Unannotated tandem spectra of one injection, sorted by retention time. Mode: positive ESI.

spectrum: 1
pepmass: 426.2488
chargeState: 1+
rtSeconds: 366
mass_to_charge: [96.0809, 99.0442, 408.2393, 426.2534, 391.1780, 173.0818, 345.1722, 373.1670, 114.0915, 97.0649, 143.1068, 409.1894, 95.0491, 231.1389, 184.0971, 327.1609, 79.0545, 155.0706, 99.0805, 277.1438, 94.0653, 137.0597, 331.1560, 123.0441, 187.0974, 171.1170, 109.0649, 189.1274]
relInt: [100, 93, 57, 43, 32, 20, 20, 19, 17, 17, 16, 16, 15, 14, 14, 13, 13, 13, 13, 12, 12, 12, 12, 12, 10, 10, 10, 10]

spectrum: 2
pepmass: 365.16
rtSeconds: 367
mass_to_charge: [365.1583, 99.0442, 347.1493, 241.1226, 347.1860, 301.1445, 152.0709, 287.1278, 319.1542, 333.1376, 171.1172, 227.1072, 329.1383, 329.1750, 213.1280, 259.1334, 145.1012, 217.1226, 301.1150, 227.1434, 157.1013, 199.1117, 273.1492, 173.0961, 117.0549, 315.1253, 135.0807, 105.0702]
relInt: [100, 61, 41, 35, 34, 31, 30, 29, 28, 28, 28, 28, 27, 27, 25, 25, 25, 25, 24, 24, 24, 24, 24, 23, 22, 22, 22, 22]

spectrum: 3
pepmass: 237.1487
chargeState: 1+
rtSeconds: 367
mass_to_charge: [237.1487, 159.1170, 181.0861, 177.1275, 163.0755, 219.1380, 121.0649, 135.0806, 137.0598, 109.0649, 131.0857, 93.0700, 107.0856, 119.0857, 177.0914, 139.0754, 133.1013, 99.0441, 173.1327, 161.0961, 121.1013, 149.0963, 145.1014, 105.0700, 151.0755, 117.0699, 201.1272, 191.1063]
relInt: [100, 28, 16, 10, 10, 9, 7, 6, 6, 5, 5, 4, 4, 4, 4, 4, 4, 4, 3, 3, 3, 3, 3, 3, 3, 3, 3, 2]

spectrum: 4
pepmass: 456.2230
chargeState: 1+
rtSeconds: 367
mass_to_charge: [421.1955, 421.1465, 403.1766, 375.1848, 343.1546, 375.1409, 361.1662, 389.1152, 393.1496, 357.1701, 329.1389, 361.1272, 389.1648, 315.1595, 287.1277, 407.1261, 347.1499, 269.1198, 315.1223, 283.1330, 301.1438, 379.1334, 325.1436, 439.1992, 311.1279, 177.0908, 157.1015, 371.1501]
relInt: [100, 92, 90, 75, 73, 67, 64, 56, 55, 55, 53, 49, 49, 48, 48, 47, 46, 44, 44, 43, 43, 43, 42, 41, 41, 41, 41, 41]

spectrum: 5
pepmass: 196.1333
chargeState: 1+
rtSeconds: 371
mass_to_charge: [178.1228, 196.1333, 150.0914, 164.1071, 136.0758, 164.0706, 150.1277, 105.0700, 107.0855, 122.0965, 152.1072, 133.0648, 163.0992, 109.1012, 108.0808, 95.0857]
relInt: [100, 79, 10, 7, 5, 5, 3, 3, 2, 2, 2, 2, 1, 1, 1, 1]

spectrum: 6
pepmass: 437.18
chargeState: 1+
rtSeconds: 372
mass_to_charge: [437.1813, 109.0650, 419.1654, 359.1499, 313.1434, 327.1593, 107.0858, 299.1281, 135.0806, 355.1541, 173.0967, 405.1552, 161.0962, 215.1074, 97.0649, 295.1325, 253.1247, 123.0805, 145.1016, 95.0491, 373.1639, 267.1375, 105.0699, 401.1994, 121.1013, 401.1575, 147.0805, 163.0759]
relInt: [100, 28, 27, 27, 25, 25, 24, 22, 22, 22, 21, 21, 21, 21, 20, 20, 20, 20, 19, 19, 19, 19, 19, 18, 18, 18, 18, 18]

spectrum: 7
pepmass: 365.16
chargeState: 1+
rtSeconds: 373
mass_to_charge: [365.1588, 347.1494, 301.1437, 319.1545, 241.1225, 105.0699, 287.1278, 329.1751, 157.1015, 329.1377, 188.1071, 227.1074, 333.1366, 269.1172, 199.1117, 259.1328, 159.1170, 107.0856, 347.1857, 245.1169, 145.1010, 213.1280, 273.1488, 171.1169, 185.0963, 255.1377, 133.1011, 93.0700]
relInt: [100, 48, 41, 36, 33, 32, 32, 32, 31, 30, 30, 30, 28, 28, 28, 27, 27, 27, 26, 26, 26, 24, 24, 24, 24, 23, 23, 23]

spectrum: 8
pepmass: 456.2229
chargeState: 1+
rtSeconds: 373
mass_to_charge: [421.1916, 403.1776, 389.1627, 329.1381, 343.1549, 361.1668, 375.1826, 361.1277, 439.1501, 357.1711, 407.1794, 421.1448, 371.1488, 325.1433, 297.1484, 407.1237, 343.1171, 385.1644, 393.1497, 315.1591, 375.1412, 403.1356, 83.0493, 315.1226, 393.1999, 389.1132, 177.0910, 229.1232]
relInt: [100, 65, 63, 58, 56, 52, 51, 50, 48, 48, 46, 45, 42, 42, 40, 39, 38, 38, 38, 37, 36, 35, 35, 34, 34, 32, 31, 31]

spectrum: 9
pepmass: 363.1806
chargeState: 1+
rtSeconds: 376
mass_to_charge: [363.1809, 345.1707, 299.1642, 327.1591, 317.1751, 285.1486, 345.1330, 192.1019, 157.1011, 271.1676, 171.1169, 213.1274, 299.1286, 317.1384, 239.1441, 271.1334, 169.1010, 109.0650, 95.0856, 199.1121, 107.0857, 145.1017, 303.1597, 211.1120, 257.1175, 257.1537, 281.1536, 119.0856]
relInt: [100, 60, 48, 43, 34, 31, 30, 29, 26, 26, 25, 25, 25, 24, 24, 24, 23, 23, 23, 23, 23, 23, 23, 23, 22, 22, 21, 21]

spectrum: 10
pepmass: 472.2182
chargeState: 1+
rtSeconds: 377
mass_to_charge: [359.1494, 437.1826, 419.1656, 377.1615, 405.1555, 391.1807, 89.0599, 423.1658, 387.1415, 345.1327, 133.0863, 331.1546, 447.3470, 99.0445, 327.1229, 123.0806, 373.1659, 299.1275, 227.1073, 313.1432, 341.1389, 345.1704, 317.1388, 455.1920, 173.0966, 401.1599, 373.1269, 177.0913]
relInt: [100, 99, 79, 76, 66, 63, 60, 58, 58, 54, 52, 50, 49, 48, 45, 44, 43, 43, 41, 40, 40, 38, 38, 38, 37, 37, 37, 37]

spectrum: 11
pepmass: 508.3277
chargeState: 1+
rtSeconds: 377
mass_to_charge: [508.3293, 110.0966, 490.3174, 472.3065, 434.3274, 93.0703, 89.0601, 473.1807, 95.0494, 119.0860, 109.0653, 81.0702, 157.1020, 416.3193, 135.0812, 189.0920, 149.0964, 107.0856, 490.2125, 123.0809, 159.1175, 287.0103, 181.0870, 447.3476, 105.0703, 191.0718, 187.0607, 177.0916]
relInt: [100, 47, 46, 13, 9, 5, 5, 5, 5, 4, 4, 4, 3, 3, 3, 3, 3, 3, 3, 2, 2, 2, 2, 2, 2, 2, 2, 2]

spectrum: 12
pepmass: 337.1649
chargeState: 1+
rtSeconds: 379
mass_to_charge: [337.1650, 319.1545, 273.1491, 259.1327, 301.1435, 157.1013, 291.1594, 213.1278, 231.1386, 217.1230, 145.1014, 277.1453, 171.1171, 119.0857, 161.0964, 173.0962, 189.0913, 203.1064, 93.0701, 241.1225, 159.1170, 149.0964, 185.1330, 133.1013, 245.1534, 199.1119, 305.1442, 147.0807]
relInt: [100, 78, 51, 46, 42, 40, 37, 36, 36, 36, 35, 32, 32, 31, 31, 30, 28, 28, 27, 27, 26, 26, 26, 25, 25, 25, 25, 25]

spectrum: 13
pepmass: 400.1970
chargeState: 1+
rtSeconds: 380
mass_to_charge: [365.1591, 319.1539, 337.1644, 305.1381, 347.1486, 351.1443, 333.1328, 287.1277, 259.1328, 383.1697, 301.1434, 347.1859, 365.1973, 190.1588, 115.0758, 273.1471, 101.0598, 315.1223, 241.1226, 291.1586, 273.1124, 245.1180, 173.0963, 323.1487, 217.1226, 329.1750, 231.1382, 227.1076]
relInt: [100, 67, 57, 55, 53, 52, 47, 46, 40, 38, 38, 35, 34, 33, 31, 30, 30, 29, 28, 27, 26, 26, 25, 23, 23, 22, 22, 22]

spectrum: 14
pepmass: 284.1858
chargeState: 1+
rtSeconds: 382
mass_to_charge: [125.0963, 107.0857, 86.0966, 249.1495, 252.1254, 171.1019, 267.1230, 153.0912, 267.1595, 249.1121, 235.0970, 161.0965, 224.1303, 207.1021, 189.0913, 221.1175, 119.0856, 83.0857, 105.0700, 231.1384, 238.1803, 83.0494, 95.0857, 220.0995, 191.1072, 248.1355, 220.1412, 133.1017]
relInt: [100, 22, 14, 7, 6, 6, 5, 5, 5, 4, 3, 3, 3, 3, 3, 3, 3, 2, 2, 2, 2, 2, 2, 2, 2, 2, 2, 2]

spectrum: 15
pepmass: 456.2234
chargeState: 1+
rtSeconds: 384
mass_to_charge: [421.1922, 403.1751, 375.1816, 343.1546, 315.1597, 361.1668, 421.1455, 407.1782, 99.0440, 357.1703, 301.1438, 389.1608, 361.1278, 447.3475, 371.1494, 375.1411, 315.1224, 393.1979, 325.1443, 439.1977, 297.1480, 347.1489, 241.1237, 329.1388, 343.1173, 379.1778, 407.1322, 283.1333]
relInt: [100, 87, 65, 63, 63, 60, 56, 55, 51, 51, 49, 47, 47, 47, 46, 45, 44, 43, 43, 41, 41, 40, 40, 40, 40, 39, 37, 37]

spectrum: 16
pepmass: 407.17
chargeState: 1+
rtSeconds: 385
mass_to_charge: [407.1682, 389.1533, 389.2047, 119.0857, 343.1539, 283.1331, 311.1279, 329.1394, 371.1903, 135.0807, 157.1016, 371.1461, 297.1483, 255.1387, 311.1642, 173.0961, 301.1438, 269.1563, 195.1180, 143.0859, 361.1649, 343.1915, 171.1174, 199.1123, 109.0650, 269.1175, 375.1484, 147.0808]
relInt: [100, 32, 28, 25, 25, 25, 24, 24, 20, 20, 20, 20, 20, 19, 19, 18, 18, 18, 18, 18, 18, 17, 17, 17, 17, 17, 17, 17]

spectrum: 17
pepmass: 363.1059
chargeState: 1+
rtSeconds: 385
mass_to_charge: [363.1054, 345.1704, 157.0475, 299.1642, 327.1593, 285.1488, 257.1537, 317.1762, 271.1682, 157.1015, 171.1168, 239.1440, 317.1391, 305.0627, 225.1284, 243.1381, 257.1168, 173.0965, 229.1219, 145.1017, 123.0805, 107.0858, 119.0855, 271.1369, 109.0651, 267.1380, 81.0701, 331.1223]
relInt: [100, 10, 9, 8, 6, 6, 5, 5, 5, 5, 5, 5, 5, 5, 5, 4, 4, 4, 4, 4, 4, 4, 4, 4, 4, 4, 4, 4]

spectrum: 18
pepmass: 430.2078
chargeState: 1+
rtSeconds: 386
mass_to_charge: [395.1712, 335.1490, 363.1444, 317.1389, 381.1564, 349.1651, 377.1577, 289.1434, 345.1335, 275.1281, 299.1279, 303.1224, 367.1779, 331.1537, 257.1173, 353.1614, 229.1229, 321.1342, 413.1844, 215.1076, 285.1122, 271.1330, 261.1132, 243.1012, 377.2028, 349.1279, 345.1712, 145.1009]
relInt: [100, 84, 80, 75, 69, 59, 55, 52, 51, 50, 43, 43, 42, 40, 40, 38, 36, 35, 35, 35, 34, 33, 33, 33, 33, 31, 31, 30]

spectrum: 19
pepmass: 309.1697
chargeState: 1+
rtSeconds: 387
mass_to_charge: [309.1685, 291.1592, 245.1540, 217.1228, 145.1014, 231.1018, 203.1069, 189.0914, 175.1120, 273.1492, 133.1014, 161.0962, 231.1383, 171.1171, 159.1172, 291.1234, 135.0807, 105.0702, 123.0805, 93.0700, 187.1121, 95.0492, 119.0858, 217.0868, 157.1016, 185.1328, 185.0967, 107.0858]
relInt: [100, 56, 44, 41, 40, 40, 39, 35, 35, 35, 35, 33, 32, 31, 30, 30, 29, 29, 28, 28, 27, 27, 27, 27, 26, 26, 26, 25]

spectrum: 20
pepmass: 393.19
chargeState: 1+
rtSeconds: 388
mass_to_charge: [393.1906, 375.1828, 329.1759, 375.1373, 315.1596, 357.1707, 311.1642, 119.0857, 297.1484, 269.1540, 227.1076, 241.1233, 161.0961, 255.1382, 159.1170, 171.1170, 173.0961, 315.1233, 227.1436, 133.1012, 157.1015, 89.0600, 145.1015, 329.1385, 107.0858, 347.1500, 87.0444, 283.1325]
relInt: [100, 94, 77, 67, 66, 66, 63, 62, 61, 60, 56, 56, 55, 54, 53, 52, 51, 51, 50, 50, 48, 48, 47, 46, 46, 46, 46, 45]

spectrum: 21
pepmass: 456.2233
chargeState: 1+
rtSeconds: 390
mass_to_charge: [421.1907, 117.0548, 403.1758, 389.1626, 361.1662, 375.1848, 99.0441, 343.1548, 357.1697, 407.1772, 393.1500, 447.3467, 439.2047, 375.1387, 421.1449, 227.1081, 315.1592, 315.1223, 371.1482, 361.1279, 393.2009, 297.1443, 379.1762, 119.0856, 301.1432, 123.0807, 347.1506, 297.1163]
relInt: [100, 92, 92, 75, 71, 69, 66, 63, 58, 56, 54, 52, 52, 51, 51, 50, 50, 50, 49, 47, 44, 42, 41, 40, 39, 39, 39, 39]

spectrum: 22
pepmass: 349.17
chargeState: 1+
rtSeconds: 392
mass_to_charge: [331.1539, 303.1591, 285.1488, 271.1335, 257.1537, 331.1909, 243.1378, 229.1223, 313.1436, 289.1445, 157.1015, 183.1170, 197.1329, 211.1126, 119.0857, 161.0961, 313.1799, 145.1013, 171.1168, 257.1156, 107.0857, 215.1068, 225.1280, 159.0803, 317.1420, 169.1017, 105.0703, 121.1015]
relInt: [100, 66, 55, 49, 48, 48, 45, 43, 40, 37, 37, 37, 35, 35, 35, 35, 35, 34, 34, 34, 34, 34, 33, 31, 31, 30, 30, 30]

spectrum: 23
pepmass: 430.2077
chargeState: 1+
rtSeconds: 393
mass_to_charge: [135.0805, 395.1706, 117.0548, 363.1444, 335.1488, 381.1554, 317.1382, 349.1649, 377.1578, 149.0234, 207.0650, 367.1779, 229.1229, 345.1337, 303.1224, 89.0598, 257.1179, 275.1282, 215.1069, 285.1122, 289.1430, 413.1826, 307.1537, 353.1597, 299.1277, 271.1323, 331.1540, 191.1066]
relInt: [100, 99, 79, 79, 78, 73, 72, 62, 61, 61, 57, 53, 50, 50, 47, 47, 45, 45, 42, 41, 40, 38, 38, 37, 36, 36, 34, 33]

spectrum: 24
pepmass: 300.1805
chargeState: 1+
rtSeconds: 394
mass_to_charge: [283.1540, 265.1436, 223.1332, 225.1125, 181.0862, 181.1222, 113.0598, 207.1018, 205.1225, 107.0857, 247.1330, 125.0962, 155.1068, 123.0806, 153.0912, 111.0805, 165.0912, 177.1276, 163.1120, 219.1384, 195.1381, 129.0548, 137.0962, 179.1073, 119.0857, 139.0389, 189.0914, 111.0443]
relInt: [100, 38, 37, 24, 21, 9, 9, 9, 8, 7, 7, 6, 5, 5, 5, 5, 4, 4, 4, 4, 4, 3, 3, 3, 3, 3, 2, 2]

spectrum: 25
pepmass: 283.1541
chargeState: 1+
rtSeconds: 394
mass_to_charge: [125.0963, 181.0863, 223.1329, 265.1440, 139.0756, 107.0857, 205.1227, 113.0599, 111.0806, 225.1126, 163.1119, 283.1544, 181.1222, 123.0805, 219.1384, 121.1014, 207.1021, 247.1326, 119.0856, 177.0913, 165.0914, 177.1276, 153.0915, 149.0963, 135.0807, 159.1170, 233.1175, 163.0755]
relInt: [100, 16, 15, 12, 12, 12, 9, 9, 9, 7, 6, 6, 6, 5, 5, 5, 5, 5, 5, 5, 5, 5, 5, 4, 4, 4, 4, 4]

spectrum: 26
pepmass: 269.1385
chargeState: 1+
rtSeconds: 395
mass_to_charge: [269.1377, 251.1278, 191.1068, 209.1172, 237.1124, 111.0442, 177.0912, 223.1325, 167.0706, 149.0962, 121.1013, 107.0858, 233.1178, 205.1227, 163.1121, 135.1170, 145.1014, 219.1023, 135.0806, 93.0700, 119.0857, 165.0913, 195.1018, 123.0807, 173.0964, 251.1646, 81.0701, 149.0600]
relInt: [100, 80, 56, 51, 49, 40, 40, 39, 36, 34, 33, 32, 31, 29, 29, 29, 29, 28, 28, 28, 28, 27, 27, 26, 26, 25, 23, 22]

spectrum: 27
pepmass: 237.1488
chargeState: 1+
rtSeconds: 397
mass_to_charge: [237.1487, 159.1171, 181.0862, 219.1383, 163.0756, 177.1272, 121.0649, 135.0805, 137.0599, 177.0914, 109.0649, 131.0857, 93.0700, 139.0755, 173.1328, 107.0856, 133.1014, 119.0857, 99.0442, 121.1012, 149.0963, 161.0964, 105.0700, 81.0701, 191.1067, 135.1169, 123.0805, 151.0756]
relInt: [100, 25, 14, 10, 9, 9, 5, 5, 5, 5, 5, 4, 4, 4, 4, 4, 3, 3, 3, 3, 3, 3, 3, 3, 2, 2, 2, 2]

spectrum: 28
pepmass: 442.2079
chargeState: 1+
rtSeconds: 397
mass_to_charge: [407.1670, 393.1536, 347.1493, 375.1425, 329.1381, 361.1649, 389.1533, 117.0548, 379.1760, 389.2037, 287.1281, 87.0440, 425.1793, 365.1599, 283.1329, 301.1429, 357.1331, 315.1591, 112.1121, 315.1224, 269.1172, 407.2094, 333.1328, 255.1371, 343.1539, 259.1326, 227.1082, 311.1639]
relInt: [100, 82, 79, 70, 67, 62, 58, 57, 57, 51, 50, 50, 48, 46, 44, 43, 41, 40, 40, 39, 39, 38, 38, 37, 36, 36, 35, 34]

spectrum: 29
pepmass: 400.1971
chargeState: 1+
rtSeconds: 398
mass_to_charge: [365.1599, 305.1385, 333.1334, 351.1441, 319.1543, 287.1280, 117.0547, 347.1492, 383.1707, 204.1750, 337.1652, 301.1434, 347.1864, 259.1322, 315.1229, 365.1975, 245.1177, 217.1224, 273.1491, 333.1704, 227.1075, 323.1497, 277.1434, 273.1145, 291.1274, 301.1796, 287.1640, 291.1596]
relInt: [100, 71, 70, 68, 64, 62, 58, 57, 52, 51, 48, 43, 41, 40, 37, 37, 36, 36, 35, 35, 33, 33, 31, 30, 30, 29, 28, 27]

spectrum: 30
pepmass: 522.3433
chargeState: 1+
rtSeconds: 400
mass_to_charge: [522.3452, 110.0967, 504.3330, 486.3218, 448.3451, 81.0704, 487.1978, 93.0702, 109.0653, 505.2112, 430.3361, 135.0809, 79.0545, 95.0857, 107.0855, 99.0443, 151.0757, 83.0494, 139.0760, 173.0966, 187.1130, 121.0652, 447.3501, 157.1014, 185.0965, 163.0758, 131.0858, 161.0970]
relInt: [100, 54, 44, 13, 9, 7, 6, 5, 5, 5, 4, 4, 4, 4, 4, 3, 2, 2, 2, 2, 2, 2, 2, 2, 2, 2, 2, 2]

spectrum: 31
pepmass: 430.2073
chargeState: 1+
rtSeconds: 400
mass_to_charge: [395.1684, 335.1491, 381.1558, 363.1439, 317.1387, 117.0548, 377.1576, 89.0599, 349.1655, 367.1780, 303.1227, 257.1169, 353.1595, 331.1537, 133.0862, 345.1333, 321.1331, 289.1438, 261.1125, 205.0860, 233.1167, 275.1282, 303.1590, 271.1329, 187.1116, 95.0494, 109.0648, 105.0699]
relInt: [100, 94, 94, 90, 82, 81, 79, 76, 70, 68, 67, 60, 59, 56, 55, 54, 53, 52, 51, 49, 48, 47, 46, 44, 43, 43, 42, 42]

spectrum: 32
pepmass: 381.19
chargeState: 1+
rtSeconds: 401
mass_to_charge: [381.1898, 345.1704, 285.1487, 363.1802, 215.1071, 257.1541, 119.0857, 317.1754, 229.1227, 243.1385, 303.1594, 135.0807, 271.1335, 243.1028, 187.1125, 173.0964, 133.1012, 201.0914, 107.0857, 159.1169, 299.1640, 145.1019, 303.1237, 183.1171, 257.1179, 363.1431, 123.0804, 171.1169]
relInt: [100, 69, 68, 67, 65, 64, 58, 57, 54, 54, 54, 54, 53, 52, 51, 50, 49, 48, 48, 48, 47, 47, 47, 45, 44, 44, 43, 42]

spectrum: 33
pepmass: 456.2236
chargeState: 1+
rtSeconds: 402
mass_to_charge: [421.1884, 403.1741, 375.1808, 343.1548, 361.1666, 329.1384, 389.1620, 407.1732, 117.0548, 439.2048, 315.1592, 371.1494, 329.1753, 325.1439, 361.1283, 241.1236, 255.1386, 297.1480, 109.0649, 269.1194, 107.0859, 393.1949, 357.1702, 301.1425, 93.0701, 347.1488, 133.1014, 161.0964]
relInt: [100, 93, 92, 81, 76, 73, 72, 68, 61, 57, 57, 53, 51, 50, 50, 49, 48, 47, 46, 46, 45, 45, 45, 44, 44, 43, 43, 41]

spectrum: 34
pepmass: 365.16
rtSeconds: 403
mass_to_charge: [365.1570, 320.0954, 260.0742, 288.0691, 347.1862, 347.1487, 209.0790, 348.0907, 329.1749, 287.1275, 241.1226, 319.1543, 301.1800, 259.1326, 119.0858, 107.0857, 269.1181, 301.1442, 199.1123, 287.1639, 213.1273, 157.1012, 273.1487, 171.1172, 269.1529, 123.0805, 187.1119, 93.0700]
relInt: [100, 74, 74, 55, 45, 44, 43, 40, 39, 36, 34, 33, 32, 30, 30, 30, 29, 29, 28, 27, 26, 26, 25, 25, 25, 25, 24, 24]

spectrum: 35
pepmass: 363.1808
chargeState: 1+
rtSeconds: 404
mass_to_charge: [363.1802, 345.1704, 285.1489, 299.1644, 327.1592, 303.1597, 257.1543, 317.1755, 271.1685, 243.1383, 171.1172, 211.1131, 123.0809, 119.0855, 225.1274, 267.1379, 107.0855, 159.1176, 169.1016, 281.1539, 299.1289, 317.1388, 183.1169, 199.1116, 149.0966, 239.1438, 157.1013, 173.0961]
relInt: [100, 76, 36, 30, 29, 27, 25, 24, 22, 21, 19, 19, 19, 18, 17, 17, 17, 17, 17, 17, 17, 16, 16, 16, 16, 16, 15, 15]

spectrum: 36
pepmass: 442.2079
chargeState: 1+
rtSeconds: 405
mass_to_charge: [407.1657, 329.1383, 347.1490, 375.1439, 393.1543, 301.1432, 361.1647, 389.1544, 379.1756, 101.0597, 407.2093, 269.1183, 425.1797, 315.1561, 343.1546, 365.1599, 315.1230, 287.1274, 329.1755, 389.2016, 424.2853, 255.1386, 271.1334, 361.2025, 319.1547, 357.1328, 311.1650, 241.1231]
relInt: [100, 71, 70, 60, 59, 58, 49, 47, 47, 44, 41, 40, 40, 39, 39, 39, 38, 38, 36, 36, 33, 33, 32, 32, 31, 30, 30, 30]

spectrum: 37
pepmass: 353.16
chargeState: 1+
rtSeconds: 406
mass_to_charge: [353.1580, 275.1280, 215.1068, 187.1121, 229.1227, 335.1852, 159.1173, 335.1489, 247.1328, 173.0964, 257.1178, 265.1414, 317.1748, 307.1540, 201.0911, 119.0859, 107.0856, 149.0962, 289.1795, 257.1543, 317.1381, 177.0914, 135.0804, 191.1073, 243.1382, 201.1276, 133.1013, 261.1117]
relInt: [100, 37, 31, 30, 29, 28, 28, 26, 26, 25, 25, 25, 24, 22, 22, 21, 21, 21, 21, 21, 21, 20, 20, 20, 20, 20, 20, 20]

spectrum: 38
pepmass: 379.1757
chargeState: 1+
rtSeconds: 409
mass_to_charge: [379.1744, 361.1660, 333.1693, 315.1587, 301.1436, 255.1383, 343.1546, 241.1229, 319.1541, 157.1016, 145.1014, 173.0963, 107.0857, 171.1167, 269.1523, 273.1482, 283.1331, 105.0699, 109.0651, 305.1386, 269.1189, 119.0856, 227.1067, 159.1169, 347.1512, 123.0806, 287.1281, 187.1120]
relInt: [100, 42, 35, 31, 30, 30, 27, 25, 25, 24, 22, 21, 21, 21, 21, 20, 19, 19, 19, 19, 18, 18, 17, 17, 17, 17, 17, 17]

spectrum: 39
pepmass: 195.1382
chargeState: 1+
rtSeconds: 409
mass_to_charge: [137.0963, 121.1013, 135.1169, 195.1383, 177.1276, 107.0856, 149.1328, 135.0807, 93.0700, 119.0857, 149.0235, 111.0806, 109.1014, 149.0963, 159.1169, 85.0650, 177.0918, 163.0757, 121.0650, 79.0545, 109.0651, 91.0544, 95.0857, 123.0806, 81.0701, 105.0699, 89.0598, 153.0916]
relInt: [100, 79, 40, 38, 36, 28, 25, 24, 23, 22, 19, 15, 14, 11, 10, 10, 10, 9, 8, 8, 7, 7, 6, 6, 6, 6, 5, 5]

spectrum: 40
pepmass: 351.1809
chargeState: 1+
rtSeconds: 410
mass_to_charge: [351.1801, 333.1708, 287.1645, 315.1590, 157.1015, 171.1172, 273.1488, 199.1120, 145.1015, 213.1276, 187.1118, 109.0650, 135.0807, 231.1377, 133.1013, 203.1066, 227.1429, 305.1383, 159.1174, 173.1328, 173.0966, 123.0806, 107.0858, 131.0859, 210.1133, 185.1332, 217.1230, 185.0965]
relInt: [100, 72, 60, 55, 48, 46, 44, 43, 43, 41, 41, 40, 39, 39, 38, 38, 38, 38, 38, 37, 37, 36, 36, 36, 36, 35, 35, 34]

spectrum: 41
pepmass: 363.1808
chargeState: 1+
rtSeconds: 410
mass_to_charge: [129.0184, 115.0755, 185.0811, 363.1801, 345.1703, 157.0135, 299.1643, 327.1595, 317.1750, 139.0027, 285.1488, 257.1544, 243.1379, 157.1015, 203.0915, 281.1537, 225.1272, 119.0856, 345.1331, 145.1014, 303.1600, 239.1434, 171.1170, 271.1674, 267.1387, 173.0964, 197.1329, 211.1122]
relInt: [100, 51, 42, 20, 14, 12, 9, 7, 7, 6, 6, 6, 5, 5, 5, 5, 5, 5, 5, 5, 5, 5, 5, 5, 5, 5, 5, 4]

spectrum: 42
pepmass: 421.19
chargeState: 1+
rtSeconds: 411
mass_to_charge: [421.1849, 99.0441, 403.1715, 389.1619, 133.1013, 357.1680, 297.1480, 107.0856, 173.0964, 95.0855, 121.1014, 343.1547, 311.1642, 385.1598, 117.0546, 135.0808, 119.0858, 255.1380, 95.0491, 157.1017, 325.1429, 211.1122, 227.1067, 109.0648, 81.0701, 145.1012, 241.1224, 123.0805]
relInt: [100, 36, 23, 20, 18, 18, 16, 15, 15, 15, 15, 14, 14, 14, 14, 14, 14, 13, 13, 13, 13, 12, 12, 12, 12, 12, 12, 12]

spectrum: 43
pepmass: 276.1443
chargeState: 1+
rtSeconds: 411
mass_to_charge: [155.0703, 259.1176, 87.0442, 173.0810, 276.1438, 241.1071, 191.0914, 105.0548, 141.1638]
relInt: [100, 44, 26, 20, 13, 10, 2, 1, 1]

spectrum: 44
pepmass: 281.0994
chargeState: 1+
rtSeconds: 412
mass_to_charge: [281.0997, 203.1067, 175.1117, 221.1163, 161.0961, 133.1012, 263.1639, 235.1324, 263.1280, 249.1114, 119.0857, 189.0911, 231.1019, 121.1012, 207.1018, 147.1170, 107.0855, 189.1273, 99.0443, 105.0701, 149.0962, 217.1221, 135.0806, 123.0802, 109.0649, 157.1011, 179.1067, 93.0699]
relInt: [100, 17, 15, 13, 13, 12, 12, 12, 11, 11, 10, 10, 9, 9, 8, 8, 8, 8, 8, 8, 8, 8, 8, 7, 7, 7, 7, 7]

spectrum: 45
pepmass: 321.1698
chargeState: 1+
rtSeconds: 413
mass_to_charge: [321.1691, 303.1590, 243.1384, 285.1485, 257.1537, 123.0804, 261.1487, 275.1643, 215.1072, 201.1276, 145.1014, 215.1430, 159.1169, 119.0857, 187.1119, 173.0961, 157.1012, 107.0854, 171.1165, 201.0912, 197.1331, 109.0649, 243.1011, 95.0856, 137.0962, 303.1219, 93.0701, 229.1230]
relInt: [100, 66, 41, 40, 40, 34, 30, 30, 29, 27, 27, 26, 25, 24, 24, 24, 23, 23, 22, 22, 21, 20, 20, 19, 19, 19, 19, 19]

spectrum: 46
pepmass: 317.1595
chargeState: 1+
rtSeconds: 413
mass_to_charge: [129.0183, 143.0340, 185.0811, 157.0133, 183.0654, 139.0027, 171.0290, 87.0442, 101.0234, 187.0603, 215.0917, 217.1061, 119.0339, 299.1503, 271.1697, 141.0549, 107.0856, 243.1200, 157.1013, 111.0076, 119.0856, 105.0699, 169.1010, 211.1137, 197.1328, 149.0964, 131.0853, 93.0698]
relInt: [100, 65, 56, 38, 37, 34, 34, 11, 8, 8, 7, 7, 7, 6, 6, 6, 5, 5, 4, 4, 4, 4, 4, 4, 4, 4, 4, 4]

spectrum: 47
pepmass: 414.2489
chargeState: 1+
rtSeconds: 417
mass_to_charge: [379.1760, 365.1595, 347.1491, 183.1019, 319.1542, 301.1434, 165.0912, 361.1648, 333.1694, 273.1488, 241.1231, 305.1380, 315.1587, 287.1281, 329.1378, 351.1811, 109.0650, 397.1917, 259.1327, 95.0494, 255.1382, 283.1322, 337.1649, 143.0704, 125.0600, 83.0494, 269.1178, 329.1750]
relInt: [100, 76, 74, 74, 73, 70, 64, 63, 58, 53, 47, 47, 47, 45, 44, 43, 43, 41, 41, 39, 39, 37, 36, 35, 35, 35, 34, 34]

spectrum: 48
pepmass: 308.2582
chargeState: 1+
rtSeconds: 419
mass_to_charge: [308.2584, 240.1960, 104.0707, 170.1177, 172.1333, 116.0707, 238.1803, 184.1334, 87.0442, 98.0601, 102.0550, 86.0602, 84.0809, 152.1071, 166.1592, 84.0446, 156.1019, 134.0966, 127.0754, 98.0963, 291.1591, 171.1267, 109.1011]
relInt: [100, 91, 69, 46, 45, 44, 37, 21, 16, 16, 9, 8, 6, 6, 6, 3, 2, 1, 1, 1, 1, 1, 1]

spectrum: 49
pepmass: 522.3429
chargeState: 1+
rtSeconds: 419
mass_to_charge: [522.3439, 110.0965, 135.0807, 504.3324, 95.0491, 161.0964, 89.0597, 434.3259, 93.0700, 107.0857, 105.0699, 151.0759, 95.0856, 185.0969, 149.0963, 121.1012, 109.0649, 447.3475, 119.0856, 133.0864, 83.0493, 173.0957, 139.0752, 487.2344, 175.1117, 121.0651, 441.1908, 179.1078]
relInt: [100, 58, 18, 16, 15, 15, 14, 14, 13, 8, 8, 8, 7, 7, 7, 7, 7, 7, 7, 7, 6, 6, 6, 6, 6, 6, 6, 6]

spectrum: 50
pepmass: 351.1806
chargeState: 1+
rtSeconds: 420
mass_to_charge: [351.1813, 287.1297, 333.1698, 259.1324, 315.1590, 319.1563, 107.0856, 171.1169, 273.1485, 159.1168, 287.1646, 333.2063, 123.0805, 185.1327, 245.1171, 157.1012, 227.1432, 231.1372, 245.1534, 149.0959, 305.1747, 119.0854, 231.1020, 255.1381, 145.1016, 199.1124, 109.0651, 185.0967]
relInt: [100, 95, 79, 50, 49, 48, 46, 44, 44, 44, 44, 42, 40, 38, 38, 38, 38, 37, 37, 36, 36, 36, 35, 35, 34, 34, 34, 33]

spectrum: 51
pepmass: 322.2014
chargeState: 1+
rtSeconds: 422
mass_to_charge: [322.2015, 304.1907, 121.0649, 124.0758, 220.1337, 286.1803, 138.0914, 192.1383, 238.1436, 154.1230, 208.1333, 305.1382, 222.1491, 109.0647, 111.0805, 112.1122, 304.1599, 81.0701, 164.1070, 107.0854, 287.1643, 266.1740, 178.1231, 139.0753, 133.1013, 119.0854, 168.1022, 278.1758]
relInt: [100, 28, 16, 9, 6, 4, 4, 3, 3, 3, 2, 2, 2, 2, 2, 2, 2, 2, 2, 2, 1, 1, 1, 1, 1, 1, 1, 1]

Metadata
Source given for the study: environmental samples
Mass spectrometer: Q Exactive
Preparation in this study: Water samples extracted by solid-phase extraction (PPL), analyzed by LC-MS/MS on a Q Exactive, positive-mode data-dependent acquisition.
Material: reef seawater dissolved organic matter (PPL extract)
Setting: coral reef, Moorea
Extract: solid-phase extraction (PPL)
Study: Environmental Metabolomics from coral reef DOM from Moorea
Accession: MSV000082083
